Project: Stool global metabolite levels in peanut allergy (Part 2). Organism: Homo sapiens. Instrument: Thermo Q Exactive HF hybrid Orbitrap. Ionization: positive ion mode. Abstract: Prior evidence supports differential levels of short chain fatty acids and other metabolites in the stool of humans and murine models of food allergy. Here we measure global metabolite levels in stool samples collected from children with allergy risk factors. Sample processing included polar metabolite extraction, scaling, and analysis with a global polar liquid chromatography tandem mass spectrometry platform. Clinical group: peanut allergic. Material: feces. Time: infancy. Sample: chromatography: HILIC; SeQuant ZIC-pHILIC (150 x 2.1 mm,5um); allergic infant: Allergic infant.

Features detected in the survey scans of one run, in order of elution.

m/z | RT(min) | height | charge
288.107 | 7.41 | 2.2e5 | -
125.060 | 7.41 | 1.9e5 | -
215.132 | 7.41 | 1.9e5 | -
202.108 | 7.41 | 1.6e5 | -
169.034 | 7.41 | 1.6e5 | -
189.095 | 7.41 | 1.3e5 | -
150.101 | 7.41 | 1.3e5 | -
227.140 | 7.41 | 8.9e4 | -
282.120 | 7.43 | 6.0e5 | 1
266.122 | 7.43 | 3.9e5 | -
246.143 | 7.43 | 3.3e5 | 1
139.098 | 7.43 | 2.5e5 | -
245.112 | 7.43 | 2.2e5 | -
148.130 | 7.43 | 2.1e5 | -
197.153 | 7.43 | 1.4e5 | -
188.129 | 7.43 | 1.4e5 | -
219.144 | 7.43 | 1.3e5 | -
186.076 | 7.43 | 1.3e5 | -
219.027 | 7.43 | 1.1e5 | -
258.098 | 7.43 | 1.1e5 | -
268.141 | 7.43 | 9.5e4 | -
393.184 | 7.43 | 8.8e4 | -
132.130 | 7.45 | 5.9e5 | -
199.107 | 7.45 | 1.5e5 | -
139.023 | 7.45 | 1.3e5 | -
175.097 | 7.45 | 1.1e5 | -
112.113 | 7.45 | 1.0e5 | -
424.178 | 7.45 | 9.7e4 | -
179.082 | 7.45 | 9.4e4 | -
331.101 | 7.45 | 9.0e4 | -
218.103 | 7.48 | 2.2e5 | -
128.071 | 7.48 | 2.0e5 | -
277.109 | 7.48 | 2.0e5 | 1
225.122 | 7.48 | 1.2e5 | -
159.121 | 7.48 | 1.1e5 | -
322.137 | 7.48 | 8.7e4 | -
132.074 | 7.50 | 5.8e5 | -
276.106 | 7.50 | 3.6e5 | -
132.076 | 7.50 | 2.4e5 | -
162.113 | 7.50 | 1.5e5 | -
